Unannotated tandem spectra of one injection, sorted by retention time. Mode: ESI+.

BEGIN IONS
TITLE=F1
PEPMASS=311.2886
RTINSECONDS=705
102.091 999
109.100 525
125.096 781
179.069 519
219.870 916
220.884 679
235.046 532
236.886 948
END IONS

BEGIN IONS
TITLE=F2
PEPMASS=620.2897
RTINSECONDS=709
289.943 32
331.954 59
351.962 34
393.972 89
413.977 71
415.973 68
455.988 94
459.216 53
460.224 66
461.232 99
473.231 32
475.994 100
477.990 192
505.225 35
533.256 74
540.006 537
541.008 41
558.016 166
561.285 999
562.288 361
563.291 46
575.264 34
589.281 35
593.276 136
594.276 51
620.298 46
END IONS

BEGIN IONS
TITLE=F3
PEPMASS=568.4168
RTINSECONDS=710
105.069 306
107.084 192
119.084 471
121.098 278
131.083 402
133.100 492
143.085 358
145.099 999
147.116 391
156.090 193
157.100 521
159.115 499
169.101 381
171.116 470
173.132 552
175.148 448
183.116 415
185.130 556
187.146 284
195.115 382
196.124 208
197.132 540
199.147 231
209.133 455
211.147 376
223.147 277
225.163 243
338.260 290
END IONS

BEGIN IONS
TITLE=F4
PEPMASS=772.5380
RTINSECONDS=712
100.077 48
142.085 139
152.967 48
184.072 156
197.944 42
255.217 67
304.264 45
307.105 48
313.273 261
314.283 87
362.304 999
362.383 44
363.309 292
364.311 50
380.314 76
385.273 60
402.232 40
431.362 46
695.571 54
712.581 183
713.585 120
769.500 83
772.543 69
END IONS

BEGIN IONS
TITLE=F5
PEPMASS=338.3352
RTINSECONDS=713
93.068 525
95.084 810
97.064 211
97.100 619
100.071 210
107.083 999
109.099 727
111.079 618
111.114 387
114.090 668
121.099 667
123.116 287
125.096 442
128.105 293
135.115 657
139.111 257
142.122 195
149.133 607
153.126 296
156.137 197
163.146 321
177.164 207
191.177 360
198.186 201
282.278 238
296.330 519
303.304 524
321.317 317
END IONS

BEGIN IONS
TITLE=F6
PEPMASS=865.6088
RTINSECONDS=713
97.100 500
195.110 512
268.128 493
270.275 531
330.125 500
748.471 493
807.554 575
862.166 993
863.158 999
END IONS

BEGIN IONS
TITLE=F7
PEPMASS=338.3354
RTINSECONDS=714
83.084 176
93.068 495
95.084 688
97.063 591
97.099 725
100.074 810
107.084 912
109.100 658
111.078 460
111.116 357
114.089 810
121.099 999
123.116 250
125.096 506
128.106 267
135.115 933
139.110 389
149.131 661
153.126 265
163.148 267
170.155 180
177.162 262
191.179 238
195.173 173
205.194 176
296.331 411
303.305 394
321.314 396
END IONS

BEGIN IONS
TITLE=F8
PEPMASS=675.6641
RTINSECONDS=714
95.086 41
97.099 33
109.100 50
111.115 78
114.089 61
125.093 44
128.107 61
135.117 80
142.122 50
149.131 42
153.127 38
156.136 49
170.153 37
184.072 196
184.169 48
205.195 35
212.202 49
240.231 48
254.249 60
268.263 48
282.279 39
303.304 232
304.308 41
321.315 292
322.320 104
338.341 999
339.344 202
340.349 36
END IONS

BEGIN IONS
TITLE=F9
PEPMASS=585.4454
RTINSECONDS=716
95.085 209
109.100 146
117.069 147
121.100 197
131.083 143
133.099 295
135.115 262
145.100 273
147.116 216
149.131 186
157.099 179
159.114 235
161.131 263
171.116 184
173.131 317
175.148 140
187.150 158
213.162 243
215.180 207
231.174 189
259.205 186
261.219 221
307.230 249
335.255 265
558.021 380
567.440 234
568.442 140
585.449 999
END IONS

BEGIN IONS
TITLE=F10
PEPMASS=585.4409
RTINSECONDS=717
95.084 133
107.083 122
109.100 209
119.084 159
121.099 135
123.115 119
131.084 151
133.100 238
135.116 236
145.100 138
147.117 290
149.133 166
159.116 246
161.132 169
171.116 157
173.131 223
187.147 198
189.164 127
215.180 143
233.190 139
261.219 198
307.228 257
309.242 127
335.258 224
558.017 139
567.438 259
568.445 124
585.450 999
END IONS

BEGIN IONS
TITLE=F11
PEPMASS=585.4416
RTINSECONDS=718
95.084 125
107.084 110
109.100 157
119.084 113
121.100 177
133.100 203
135.115 194
145.100 158
147.116 223
149.130 149
159.116 195
161.132 156
173.131 218
175.148 117
185.132 101
187.147 124
215.179 156
231.173 107
233.190 128
259.206 122
261.221 159
307.226 228
309.242 104
335.257 249
493.403 122
511.412 102
567.441 220
585.450 999
END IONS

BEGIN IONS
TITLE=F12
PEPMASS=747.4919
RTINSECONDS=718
95.085 93
107.084 80
109.101 92
121.099 93
133.100 131
135.116 170
145.099 101
147.116 152
149.132 105
159.117 99
161.131 83
163.149 75
173.133 129
184.072 74
187.147 75
213.163 96
215.179 184
233.189 96
243.214 68
261.221 238
307.226 999
308.230 192
309.237 77
335.258 536
336.262 140
567.437 118
585.450 226
586.450 79
END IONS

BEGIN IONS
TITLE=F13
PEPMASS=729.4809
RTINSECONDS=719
109.098 146
119.085 150
121.099 253
131.086 149
133.100 178
135.114 274
145.099 272
147.118 187
149.134 208
157.100 128
159.116 257
171.116 174
173.132 222
175.110 119
184.073 999
187.109 125
189.129 147
211.147 125
215.176 269
227.178 122
233.189 133
261.222 212
307.229 388
335.256 263
567.439 178
686.436 117
711.477 117
729.487 172
END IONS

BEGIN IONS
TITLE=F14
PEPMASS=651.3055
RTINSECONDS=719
459.216 37
473.233 34
503.243 51
531.244 30
549.285 50
559.270 999
560.273 384
561.271 69
577.289 74
587.266 170
588.269 98
619.290 504
620.291 185
621.297 48
651.314 248
END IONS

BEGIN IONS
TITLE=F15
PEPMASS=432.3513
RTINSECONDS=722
135.078 79
137.058 55
151.076 169
152.085 122
164.082 264
165.082 67
175.076 79
176.083 54
179.069 63
189.092 100
191.107 999
192.109 176
END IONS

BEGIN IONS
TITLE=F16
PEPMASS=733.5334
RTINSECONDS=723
121.100 65
124.992 40
133.103 49
135.116 69
158.076 42
161.135 43
175.152 42
181.120 57
184.072 999
185.075 95
201.163 62
202.164 63
203.139 47
215.141 40
215.179 132
231.171 44
238.146 42
257.194 55
304.199 49
308.224 60
321.253 124
332.220 59
339.266 193
340.273 105
414.300 616
415.302 264
416.307 47
733.541 739
END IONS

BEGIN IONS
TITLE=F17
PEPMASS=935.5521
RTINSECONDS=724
91.038 89
121.102 73
206.065 72
491.251 141
493.254 69
519.289 111
657.345 150
658.347 137
681.345 232
749.488 77
769.482 999
770.485 348
771.518 100
773.501 127
END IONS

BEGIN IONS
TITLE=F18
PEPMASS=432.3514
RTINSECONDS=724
135.079 44
151.075 221
152.082 91
164.083 269
165.086 36
173.095 38
177.089 41
189.091 188
191.106 999
192.110 80
205.121 67
END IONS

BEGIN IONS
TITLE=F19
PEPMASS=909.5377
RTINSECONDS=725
102.091 86
217.201 90
283.016 462
305.984 244
306.981 160
308.228 141
311.283 92
337.270 87
459.361 91
491.261 208
571.474 120
650.521 123
653.305 946
654.323 187
659.358 416
660.364 253
747.502 223
748.506 118
769.480 999
770.488 440
771.475 143
907.493 85
END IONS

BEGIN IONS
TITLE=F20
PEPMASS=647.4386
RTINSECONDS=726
102.942 123
147.110 140
153.090 196
161.132 257
183.046 117
184.033 137
193.127 125
207.145 130
270.107 112
289.137 110
313.266 144
335.142 161
335.184 999
336.187 439
353.170 114
391.207 945
392.200 125
519.398 136
645.422 128
END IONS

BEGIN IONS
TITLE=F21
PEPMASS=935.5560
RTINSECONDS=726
144.089 139
263.168 124
271.119 115
487.236 141
491.263 222
523.117 125
657.349 214
681.358 270
769.481 999
770.484 178
773.524 187
END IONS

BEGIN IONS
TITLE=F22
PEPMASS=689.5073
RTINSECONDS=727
184.074 49
195.003 76
252.107 39
351.185 38
575.501 84
577.526 43
686.449 72
689.516 999
END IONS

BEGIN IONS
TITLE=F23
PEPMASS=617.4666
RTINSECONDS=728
115.071 57
121.092 54
159.106 61
267.945 69
333.955 74
335.223 169
337.223 54
339.251 112
349.965 55
351.953 74
354.941 52
377.162 67
393.978 154
395.947 63
413.972 104
415.980 108
455.992 188
457.988 91
475.994 130
477.993 263
520.001 71
539.869 57
540.013 629
541.008 54
558.022 209
561.283 229
599.499 71
617.471 999
END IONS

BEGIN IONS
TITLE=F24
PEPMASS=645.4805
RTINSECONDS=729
191.065 478
207.141 466
235.177 490
319.260 630
333.209 999
335.179 472
365.131 624
519.396 545
643.372 666
643.464 478
END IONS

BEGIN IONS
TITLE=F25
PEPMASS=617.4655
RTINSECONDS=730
167.993 82
171.067 96
183.104 86
206.968 78
209.080 91
212.911 75
245.941 91
287.938 84
291.945 79
295.145 98
299.240 123
331.957 98
335.221 421
336.212 87
337.227 86
339.254 262
349.962 88
373.963 98
393.971 313
415.972 172
455.988 230
457.995 194
475.998 140
477.994 302
540.005 999
558.012 319
561.286 97
615.419 85
END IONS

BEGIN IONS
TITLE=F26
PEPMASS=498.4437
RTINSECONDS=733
123.116 45
135.118 33
196.205 211
208.206 999
209.209 168
226.212 75
227.222 34
END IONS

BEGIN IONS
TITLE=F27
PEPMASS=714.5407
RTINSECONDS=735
184.071 39
233.229 43
245.220 30
250.250 100
262.253 999
263.254 230
264.265 38
280.264 148
281.269 34
516.478 99
517.483 45
534.477 31
696.521 31
END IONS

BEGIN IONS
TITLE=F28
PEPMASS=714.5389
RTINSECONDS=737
233.227 48
245.225 50
250.252 112
262.252 999
263.255 189
272.258 44
280.263 125
504.478 40
516.477 155
517.479 41
518.487 34
534.489 95
535.490 30
END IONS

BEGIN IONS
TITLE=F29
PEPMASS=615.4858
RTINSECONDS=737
95.083 229
109.101 334
121.100 431
131.084 215
133.103 496
135.114 710
145.101 241
147.114 447
149.131 372
161.133 231
163.148 262
182.047 224
205.193 351
233.225 250
241.197 262
243.211 392
245.226 224
259.205 244
261.217 407
263.235 228
287.205 206
317.247 245
335.259 999
337.277 973
523.447 246
541.452 334
597.485 496
598.479 257
END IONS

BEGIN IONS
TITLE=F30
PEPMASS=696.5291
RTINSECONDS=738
250.253 113
262.253 999
263.255 176
272.261 69
280.264 114
516.479 78
517.480 32
518.490 48
622.027 40
END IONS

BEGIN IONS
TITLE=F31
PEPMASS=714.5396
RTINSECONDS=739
233.226 38
245.226 33
250.252 108
262.252 999
263.255 183
272.258 47
280.263 114
504.478 33
516.477 133
517.479 46
518.491 40
534.488 83
535.491 34
END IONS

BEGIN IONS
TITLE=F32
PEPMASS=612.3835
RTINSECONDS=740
95.084 77
109.101 123
119.085 95
121.099 106
123.116 62
147.117 59
149.131 73
159.121 86
161.132 62
163.149 66
171.115 82
173.131 65
182.048 999
183.052 70
184.044 81
194.050 246
196.065 300
250.113 421
259.208 92
261.219 93
335.255 135
337.275 169
541.457 57
544.331 444
545.338 115
556.334 331
597.484 128
612.392 381
END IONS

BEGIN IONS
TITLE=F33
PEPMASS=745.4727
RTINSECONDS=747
99.080 32
107.087 29
163.154 37
165.091 28
177.115 30
184.074 606
235.123 29
244.225 47
255.049 30
262.256 81
306.315 38
307.228 94
311.261 39
369.152 32
491.259 216
492.265 41
493.272 50
495.292 174
496.301 57
516.478 55
550.522 59
551.516 40
602.509 28
603.535 91
604.556 37
742.436 32
745.481 999
END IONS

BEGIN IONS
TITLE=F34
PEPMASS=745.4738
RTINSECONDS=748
97.061 45
103.037 56
109.096 35
123.115 35
135.115 51
157.102 40
184.072 758
185.086 46
205.119 39
233.191 39
237.232 55
241.069 38
243.085 50
307.219 38
307.316 35
308.227 62
311.267 90
312.263 68
491.260 999
492.259 272
493.269 46
495.293 423
496.296 121
550.518 102
568.522 40
603.535 50
604.552 39
609.485 37
END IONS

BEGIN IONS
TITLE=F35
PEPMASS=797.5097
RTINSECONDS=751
121.099 53
184.072 421
185.079 142
209.078 72
262.250 85
267.084 58
336.265 78
491.240 70
538.520 160
539.527 79
736.532 68
794.554 52
795.515 294
797.518 999
END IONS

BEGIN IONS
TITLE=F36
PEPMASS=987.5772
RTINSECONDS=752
419.233 357
681.342 999
682.347 428
709.358 642
END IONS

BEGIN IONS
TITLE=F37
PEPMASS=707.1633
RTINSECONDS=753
134.981 85
169.021 68
183.040 58
184.072 410
185.074 77
225.065 69
286.013 66
300.060 71
301.060 76
337.264 67
355.072 103
356.069 139
358.053 56
359.027 85
360.023 75
373.098 62
495.259 56
551.293 64
551.333 127
552.332 60
575.497 59
595.462 103
596.466 94
597.478 60
607.370 82
663.463 61
705.526 78
707.167 999
END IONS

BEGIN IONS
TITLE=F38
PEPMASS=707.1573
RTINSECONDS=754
167.050 118
184.074 739
223.064 475
224.062 190
225.057 239
285.011 326
286.011 185
287.010 174
297.084 152
299.062 430
300.064 228
301.062 258
355.068 487
356.071 443
357.068 999
358.064 385
359.031 425
360.031 379
361.025 487
362.023 221
371.103 124
372.105 189
373.095 189
430.092 119
431.087 149
551.325 139
595.468 150
607.404 144
END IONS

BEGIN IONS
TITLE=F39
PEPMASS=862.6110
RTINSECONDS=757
252.268 95
253.271 40
264.268 999
265.270 296
282.278 159
502.501 100
503.504 37
520.506 369
521.510 127
844.606 33
END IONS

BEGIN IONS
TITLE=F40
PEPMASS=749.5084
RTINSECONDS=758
95.084 239
105.068 145
109.100 113
121.103 97
123.115 98
133.099 145
135.113 208
139.110 94
147.117 103
149.130 108
150.136 88
159.118 106
161.131 90
171.115 88
173.133 91
177.162 126
184.072 619
187.145 99
215.176 108
259.205 127
261.217 219
309.246 999
310.244 102
335.257 616
336.256 135
369.236 100
569.449 106
587.466 184
END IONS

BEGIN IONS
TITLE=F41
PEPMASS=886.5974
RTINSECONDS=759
323.273 105
341.278 130
349.171 44
357.277 179
358.294 73
376.158 38
429.338 39
492.313 40
494.325 999
495.331 324
496.342 47
512.327 32
627.525 53
628.535 48
772.501 42
868.576 41
884.520 37
884.611 346
886.605 82
END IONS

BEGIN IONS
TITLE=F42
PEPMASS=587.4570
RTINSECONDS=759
95.085 302
107.083 333
109.100 856
119.084 414
121.100 359
123.116 346
131.082 304
133.100 516
135.115 645
145.101 484
147.115 675
149.133 581
159.118 554
161.130 589
163.147 446
173.131 579
175.150 343
189.163 382
217.194 541
233.191 355
261.220 762
309.243 999
335.256 983
337.270 422
495.417 429
513.426 378
558.015 529
569.458 950
END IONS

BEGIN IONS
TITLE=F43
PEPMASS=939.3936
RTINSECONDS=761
491.267 60
493.271 87
519.288 47
771.499 999
772.496 300
773.494 209
END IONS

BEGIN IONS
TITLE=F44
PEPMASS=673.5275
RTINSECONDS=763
109.100 43
145.099 86
147.115 41
149.132 44
161.132 35
163.149 60
173.129 58
193.123 39
199.148 32
201.166 45
215.180 89
227.141 79
245.153 197
246.155 56
255.172 41
255.203 37
259.168 34
265.257 43
295.238 50
309.260 482
310.260 147
319.240 76
337.252 299
338.257 97
355.262 999
356.268 249
357.284 40
373.268 50
END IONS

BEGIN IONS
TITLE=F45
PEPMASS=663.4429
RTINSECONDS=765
193.085 54
205.156 54
233.227 51
264.219 54
264.268 74
357.273 68
383.144 164
439.150 52
439.202 322
440.206 89
494.468 89
494.504 143
495.267 999
496.271 335
497.261 54
551.328 627
552.331 131
607.388 223
608.389 85
622.059 50
624.323 105
661.466 89
663.446 70
END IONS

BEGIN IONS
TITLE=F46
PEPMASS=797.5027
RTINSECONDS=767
184.074 87
243.080 38
261.222 44
335.258 60
497.311 59
519.292 999
520.295 309
521.298 52
END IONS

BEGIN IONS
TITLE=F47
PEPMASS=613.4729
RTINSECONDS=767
91.054 247
95.084 496
105.068 258
107.084 245
109.100 360
121.100 454
133.100 390
135.116 674
145.100 218
147.116 350
149.134 311
159.116 375
161.129 248
173.131 428
175.147 401
185.132 233
187.145 414
243.209 291
247.208 251
259.205 617
261.222 774
262.224 222
333.240 269
335.260 999
337.269 429
521.435 288
595.474 457
596.474 256
END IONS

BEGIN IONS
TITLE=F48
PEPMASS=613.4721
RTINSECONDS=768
95.084 329
107.084 298
109.099 325
119.084 279
121.100 405
123.117 269
131.084 256
133.100 330
135.116 373
145.099 328
147.116 608
149.131 318
159.116 485
161.132 393
163.148 293
173.132 402
175.147 376
187.147 379
189.162 231
259.205 598
261.222 857
333.242 315
335.258 999
336.262 294
337.271 613
521.435 290
539.446 245
595.471 512
END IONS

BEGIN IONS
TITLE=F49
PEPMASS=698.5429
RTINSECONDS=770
184.077 70
234.228 33
250.252 88
256.269 68
262.253 999
263.256 176
280.263 104
319.229 38
401.268 97
518.490 128
END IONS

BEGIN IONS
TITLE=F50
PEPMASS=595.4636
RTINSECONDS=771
92.055 56
93.071 67
95.079 53
133.103 70
135.117 63
163.147 61
195.142 61
231.084 54
253.036 54
283.265 87
302.016 50
309.276 68
309.323 219
310.308 999
311.314 264
312.326 163
313.338 51
327.338 178
328.339 63
340.356 83
593.614 56
595.471 163
END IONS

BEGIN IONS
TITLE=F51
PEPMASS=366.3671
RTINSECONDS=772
102.088 106
284.294 999
285.292 137
366.372 144
END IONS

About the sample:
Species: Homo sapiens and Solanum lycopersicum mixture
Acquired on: maXis
Material: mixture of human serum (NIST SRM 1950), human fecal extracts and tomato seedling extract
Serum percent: 20
Extract: 70/30 methanol/water, SPE Oasis HLB
Study: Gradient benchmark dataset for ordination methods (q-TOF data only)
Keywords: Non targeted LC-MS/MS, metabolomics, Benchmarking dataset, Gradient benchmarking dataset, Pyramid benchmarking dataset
